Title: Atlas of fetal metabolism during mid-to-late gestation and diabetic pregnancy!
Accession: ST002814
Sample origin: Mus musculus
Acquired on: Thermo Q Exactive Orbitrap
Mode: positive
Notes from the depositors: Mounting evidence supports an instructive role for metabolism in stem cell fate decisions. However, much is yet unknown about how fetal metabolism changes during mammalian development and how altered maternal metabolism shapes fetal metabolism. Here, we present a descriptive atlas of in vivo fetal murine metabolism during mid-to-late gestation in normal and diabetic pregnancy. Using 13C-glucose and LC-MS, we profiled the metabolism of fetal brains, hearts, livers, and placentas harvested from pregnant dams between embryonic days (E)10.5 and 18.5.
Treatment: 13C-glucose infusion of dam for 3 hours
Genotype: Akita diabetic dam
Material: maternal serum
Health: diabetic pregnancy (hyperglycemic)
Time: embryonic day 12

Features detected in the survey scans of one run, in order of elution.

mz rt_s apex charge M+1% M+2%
116.0594 354 1.4e5 - - -
250.1387 354 1.1e5 - - -
116.0809 354 9.9e4 - - -
970.0308 354 9.6e4 - - -
173.0915 354 6.4e4 - - -
309.1465 354 4.7e4 - - -
90.0916 354 4.7e4 - - -
381.1787 354 3.2e4 - - -
334.1847 354 2.4e4 - - -
227.0784 354 2.4e4 - - -
151.1113 354 2.2e4 - - -
133.0967 354 1.8e4 - - -
214.1178 354 1.7e4 - - -
731.2368 357 4.0e5 1 48 -
286.1750 357 8.5e4 - - -
219.1332 357 5.7e4 - - -
227.1381 357 5.2e4 - - -
871.7247 357 5.0e4 - - -
246.0937 357 4.0e4 - - -
749.2303 357 3.8e4 - - -
160.0339 357 3.7e4 - - -
276.1254 357 3.3e4 - - -
236.1485 357 3.2e4 - - -
729.2418 357 2.7e4 - - -
190.0493 357 2.5e4 - - -
154.0261 357 2.4e4 - - -
273.1070 357 1.7e4 - - -
970.6975 360 3.8e5 - - -
116.0361 360 3.6e5 1 13 -
117.0677 360 2.9e5 - - -
970.8086 360 2.8e5 - - -
970.9209 360 2.3e5 - - -
116.0650 360 1.8e5 1 10 -
138.0522 360 1.6e5 - - -
968.4718 360 1.5e5 3 93 -
873.4290 360 9.5e4 - - -
354.2009 360 8.8e4 - - -
969.0293 360 7.2e4 - - -
873.6285 360 7.1e4 1 45 -
873.7297 360 6.2e4 - - -
211.1046 360 5.7e4 - - -
157.0968 360 3.8e4 - - -
382.1247 360 3.3e4 - - -
219.1220 360 3.1e4 - - -
174.1483 360 2.6e4 - - -
107.8424 360 2.5e4 - - -
205.1177 360 2.1e4 - - -
229.1539 363 4.0e5 1 11 -
90.0553 363 1.8e5 - - -
968.5857 363 1.5e5 - - -
226.0442 363 8.4e4 - - -
123.0438 363 7.3e4 - - -
119.0489 363 6.8e4 - - -
182.0527 363 5.7e4 - - -
133.0431 363 5.6e4 - - -
872.0245 363 5.0e4 - - -
873.9292 363 5.0e4 - - -
133.0790 363 3.6e4 - - -
297.1436 363 3.6e4 - - -
190.1431 363 2.5e4 - - -
498.2790 363 2.4e4 - - -
118.1207 363 2.2e4 - - -
116.0791 367 1.7e5 - - -
971.1432 367 1.6e5 1 22 17
266.1225 367 5.2e4 - - -
134.0574 367 4.7e4 - - -
290.1586 367 3.6e4 - - -
970.3642 370 3.9e5 1 26 13
161.0916 370 3.6e5 1 20 6
970.2529 370 3.4e5 1 28 19
143.0811 370 2.0e5 - - -
971.0311 370 1.7e5 1 35 -
968.3600 370 1.4e5 1 26 -
204.0626 370 1.4e5 - - -
393.1675 370 1.1e5 - - -
254.1225 370 1.1e5 - - -
147.0436 370 1.0e5 - - -
314.1334 370 1.0e5 - - -
797.2479 370 9.4e4 1 59 -
748.2270 370 9.4e4 - - -
279.0998 370 8.9e4 - - -
874.9309 370 8.1e4 2 126 -
875.2311 370 7.6e4 - - -
236.1232 370 6.6e4 - - -
133.0768 370 6.3e4 - - -
133.0206 370 5.9e4 - - -
972.9231 370 4.9e4 - - -
171.0161 370 4.8e4 - - -
971.7010 370 4.7e4 3 126 -
445.1635 370 3.8e4 - - -
971.9230 370 3.8e4 3 171 -
180.0684 370 3.7e4 - - -
122.0453 370 3.1e4 - - -
122.1173 370 2.4e4 - - -
220.0363 370 2.4e4 - - -
123.0550 370 1.7e4 - - -
162.1676 373 2.2e5 - - -
162.0913 373 2.1e5 1 10 -
160.1561 373 2.1e5 1 10 -
160.1873 373 2.0e5 - - -
160.1125 373 1.9e5 1 9 -
162.1191 373 1.8e5 - - -
876.0335 373 1.3e5 2 53 -
968.6935 373 1.2e5 - - -
160.1470 373 7.8e4 - - -
873.5276 373 7.8e4 2 68 -
162.0988 373 6.7e4 - - -
968.2503 373 6.6e4 1 71 -
162.0547 373 6.2e4 - - -
365.1727 373 5.7e4 - - -
160.1200 373 5.4e4 - - -
871.8242 373 5.3e4 - - -
175.0573 373 5.3e4 - - -
160.0771 373 4.7e4 - - -
874.4326 373 4.4e4 - - -
871.9294 373 4.4e4 - - -
232.1171 373 4.3e4 - - -
973.3689 373 4.1e4 3 103 -
160.1061 373 3.2e4 - - -
231.0622 373 3.0e4 - - -
297.2890 373 2.3e4 - - -
206.0662 373 2.0e4 - - -
333.1676 377 3.0e5 1 10 -
163.1092 377 1.3e5 - - -
875.1308 377 9.4e4 2 139 -
161.1300 377 8.9e4 - - -
162.1028 377 8.7e4 - - -
332.1439 377 7.3e4 - - -
162.0833 377 7.2e4 - - -
971.8126 377 6.1e4 1 79 -
162.1208 377 6.0e4 - - -
162.1007 377 5.9e4 - - -
874.1283 377 5.6e4 - - -
873.3296 377 4.9e4 2 124 -
973.5907 377 4.2e4 - - -
261.1201 377 3.1e4 - - -
338.1637 377 3.0e4 - - -
162.0886 380 2.9e5 1 8 -
160.1543 380 2.7e5 1 7 -
160.1100 380 2.5e5 1 7 98
162.0579 380 2.2e5 - - -
970.1420 380 1.9e5 - - -
164.1159 380 1.8e5 - - -
875.7327 380 1.0e5 2 75 -
968.9174 380 1.0e5 - - -
876.1324 380 9.7e4 2 72 -
123.0402 380 9.3e4 - - -
875.3321 380 7.8e4 2 127 -
344.1326 380 7.1e4 - - -
188.0346 380 6.9e4 - - -
875.0312 380 6.1e4 2 125 -
874.2326 380 5.8e4 - - -
871.6274 380 4.3e4 - - -
112.0757 380 4.2e4 - - -
236.0724 380 4.0e4 - - -
969.4744 380 3.7e4 - - -
173.0552 380 3.4e4 - - -
206.0442 380 3.2e4 - - -
414.2254 380 3.1e4 - - -
656.1667 380 2.1e4 - - -
122.0657 380 1.7e4 - - -
144.1016 383 2.0e5 - - -
250.0500 383 1.8e5 - - -
160.1410 383 1.3e5 - - -
247.1280 383 1.2e5 - - -
163.0531 383 1.2e5 - - -
289.0457 383 1.0e5 - - -
213.0629 383 9.0e4 - - -
175.1320 383 7.9e4 - - -
386.1941 383 6.8e4 - - -
176.1049 383 6.4e4 - - -
175.0996 383 6.3e4 - - -
306.0244 383 6.3e4 - - -
144.9818 383 6.2e4 - - -
175.1011 383 5.3e4 - - -
385.1274 383 5.3e4 - - -
175.0803 383 4.7e4 - - -
315.0160 383 4.1e4 - - -
116.1433 383 2.9e4 - - -
790.2750 383 2.8e4 - - -
150.0758 383 2.5e4 - - -
792.7551 383 2.0e4 - - -
141.0506 383 2.0e4 - - -
432.2365 383 1.9e4 - - -
719.2378 386 9.8e4 1 39 -
311.0203 386 9.7e4 - - -
276.1432 386 7.2e4 - - -
260.0732 386 7.0e4 - - -
220.0810 386 6.8e4 - - -
175.0830 386 6.8e4 - - -
175.0461 386 6.5e4 - - -
162.1645 386 5.7e4 - - -
313.0172 386 5.3e4 - - -
104.0586 386 4.6e4 - - -
160.1844 386 4.6e4 - - -
139.0175 386 3.9e4 - - -
286.1186 386 3.7e4 - - -
201.1591 386 3.3e4 - - -
147.0220 386 3.1e4 - - -
170.0419 386 3.1e4 - - -
382.1990 386 3.0e4 - - -
777.5613 386 2.7e4 - - -
237.1954 386 2.6e4 - - -
148.0601 390 3.4e5 1 6 -
133.0969 390 9.4e4 - - -
164.0663 390 9.3e4 - - -
230.1015 390 4.5e4 - - -
175.1670 390 3.7e4 - - -
238.0914 390 3.6e4 - - -
192.1227 390 3.3e4 - - -
166.0640 390 1.8e4 - - -
199.0361 393 1.8e5 - - -
104.0820 393 5.9e4 - - -
302.0989 393 4.6e4 - - -
419.1370 393 4.6e4 - - -
104.0986 393 3.8e4 - - -
221.0178 393 3.8e4 - - -
216.0625 393 3.7e4 - - -
104.0741 393 3.3e4 - - -
274.1097 393 3.0e4 - - -
171.1373 393 2.3e4 - - -
315.1572 396 3.0e5 1 12 -
342.2011 396 8.7e4 - - -
755.2139 396 7.6e4 - - -
262.1279 396 6.0e4 - - -
247.0571 396 5.3e4 - - -
259.0917 399 3.5e5 1 17 14
413.0959 399 1.8e5 - - -
185.0553 399 1.1e5 - - -
361.1703 399 7.5e4 - - -
435.0779 399 4.3e4 - - -
348.9939 399 3.7e4 - - -
149.1281 399 3.3e4 - - -
328.1047 399 2.9e4 - - -
207.0969 399 2.5e4 - - -
169.0352 403 4.0e5 - - -
211.0879 403 1.4e5 - - -
256.1645 403 1.4e5 - - -
389.1150 403 1.1e5 - - -
248.1120 403 1.0e5 - - -
168.0764 403 1.0e5 - - -
286.1486 403 7.3e4 - - -
290.1531 403 5.4e4 - - -
757.0137 403 4.9e4 - - -
351.1573 403 4.8e4 - - -
313.1745 403 4.7e4 - - -
263.1106 403 4.4e4 - - -
190.0494 403 4.2e4 - - -
301.1413 403 4.1e4 - - -
102.0551 406 3.2e5 - - -
212.0133 406 2.4e5 - - -
102.1279 406 1.9e5 - - -
176.1277 406 1.5e5 - - -
206.1326 406 1.1e5 - - -
304.0853 406 8.1e4 - - -
244.1171 406 4.0e4 - - -
346.9971 406 4.0e4 - - -
383.2023 406 4.0e4 - - -
383.2162 406 3.9e4 - - -
173.0805 406 2.8e4 - - -
192.0650 409 4.1e5 1 13 -
189.1060 409 4.0e5 - - -
287.1342 409 3.2e5 - - -
212.1282 409 2.9e5 - - -
261.1371 409 2.6e5 - - -
198.0870 409 2.2e5 - - -
198.0233 409 2.1e5 - - -
198.1072 409 2.1e5 - - -
165.0754 409 2.0e5 - - -
669.1777 409 1.9e5 1 44 43
202.0680 409 1.8e5 - - -
176.0774 409 1.7e5 - - -
256.1017 409 1.6e5 - - -
212.1786 409 1.5e5 - - -
263.0685 409 1.5e5 - - -
301.0735 409 1.5e5 - - -
264.1069 409 1.4e5 - - -
122.0269 409 1.2e5 - - -
186.0960 409 8.8e4 - - -
129.0544 409 8.2e4 - - -
210.0967 409 6.1e4 - - -
218.1017 409 3.8e4 - - -
270.1270 409 3.6e4 - - -
759.0110 409 2.9e4 - - -
223.0917 412 4.0e5 - - -
183.0962 412 3.7e5 1 23 25
274.0887 412 3.4e5 - - -
212.1749 412 2.6e5 - - -
234.0965 412 2.5e5 1 25 16
169.0798 412 2.1e5 - - -
127.0388 412 2.1e5 - - -
166.0698 412 2.0e5 - - -
707.0733 412 1.9e5 - - -
229.1117 412 1.8e5 - - -
212.1115 412 1.8e5 - - -
338.0487 412 1.7e5 - - -
310.1118 412 1.6e5 - - -
212.1257 412 1.6e5 - - -
340.0459 412 1.6e5 - - -
85.0288 412 1.6e5 - - -
224.0930 412 1.6e5 - - -
228.1072 412 1.5e5 - - -
213.0935 412 1.5e5 - - -
204.0859 412 1.3e5 - - -
120.0558 412 1.2e5 - - -
181.0703 412 1.2e5 - - -
240.1169 412 1.2e5 - - -
721.0523 412 1.2e5 - - -
199.0950 412 1.1e5 - - -
302.1434 412 1.0e5 - - -
144.0651 412 1.0e5 - - -
336.0520 412 9.7e4 - - -
79.2289 412 9.6e4 - - -
446.0520 412 9.0e4 - - -
444.0549 412 8.8e4 - - -
212.0743 412 8.2e4 - - -
177.0430 412 8.0e4 - - -
212.1356 412 7.9e4 - - -
249.2092 412 7.7e4 - - -
164.0825 412 7.6e4 - - -
146.0596 412 7.4e4 - - -
216.0859 412 7.4e4 - - -
193.0943 412 7.2e4 - - -
79.0070 412 7.2e4 - - -
197.0066 412 7.0e4 - - -
237.1063 412 7.0e4 - - -
79.4508 412 6.8e4 - - -
285.0462 412 6.4e4 - - -
208.0883 412 6.1e4 - - -
284.9382 412 5.8e4 - - -
257.1487 412 5.4e4 - - -
160.0600 412 5.1e4 - - -
350.1007 412 5.0e4 - - -
250.1045 412 4.9e4 - - -
212.1209 412 4.8e4 - - -
282.9404 412 4.2e4 - - -
233.0624 412 3.5e4 - - -
97.0286 412 3.1e4 - - -
120.0606 415 3.9e5 - - -
310.1194 415 3.5e5 1 18 -
303.1378 415 2.5e5 - - -
307.0251 415 2.0e5 - - -
120.0712 415 1.5e5 - - -
280.1091 415 1.5e5 - - -
277.0986 415 1.4e5 - - -
275.0922 415 1.2e5 - - -
404.1007 415 1.1e5 - - -
179.0545 415 1.0e5 - - -
313.0452 415 8.7e4 - - -
179.0401 415 8.2e4 - - -
499.0548 415 8.1e4 - - -
332.0942 415 8.0e4 - - -
320.0727 415 7.8e4 - - -
278.1086 415 7.5e4 - - -
276.0953 415 7.5e4 - - -
339.0759 415 7.4e4 - - -
135.0664 415 6.7e4 - - -
497.0570 415 6.6e4 - - -
342.0432 415 6.6e4 - - -
395.1854 415 5.3e4 - - -
392.1199 415 5.3e4 - - -
306.0288 415 4.7e4 - - -
229.1176 418 3.4e5 - - -
212.0599 418 2.7e5 - - -
212.0107 418 2.2e5 - - -
188.1024 418 2.1e5 - - -
212.1051 418 1.9e5 - - -
212.1309 418 1.5e5 - - -
389.1652 418 1.4e5 - - -
219.0969 418 1.2e5 - - -
176.0912 418 1.2e5 - - -
178.0704 418 1.1e5 - - -
198.1683 418 1.1e5 - - -
358.1958 418 1.0e5 - - -
308.1130 418 1.0e5 - - -
84.0438 418 9.7e4 - - -
161.0915 418 9.1e4 - - -
249.0641 418 7.0e4 - - -
249.0025 418 6.8e4 - - -
249.1206 418 6.5e4 - - -
305.1445 418 6.0e4 - - -
524.1120 418 5.9e4 - - -
309.1160 418 4.4e4 - - -
294.1171 421 3.4e5 1 31 -
120.0689 421 2.6e5 - - -
231.0971 421 1.9e5 - - -
300.1369 421 1.5e5 - - -
290.1336 421 1.5e5 - - -
120.0725 421 1.1e5 - - -
208.0633 421 1.0e5 - - -
735.2322 421 9.7e4 - - -
233.1125 421 8.5e4 - - -
212.1035 421 8.0e4 - - -
245.0738 421 7.6e4 - - -
227.0629 421 7.0e4 - - -
225.0669 421 6.1e4 - - -
235.0796 421 6.0e4 - - -
112.0869 421 5.0e4 - - -
271.0765 421 3.6e4 - - -
405.0671 424 4.2e5 - - -
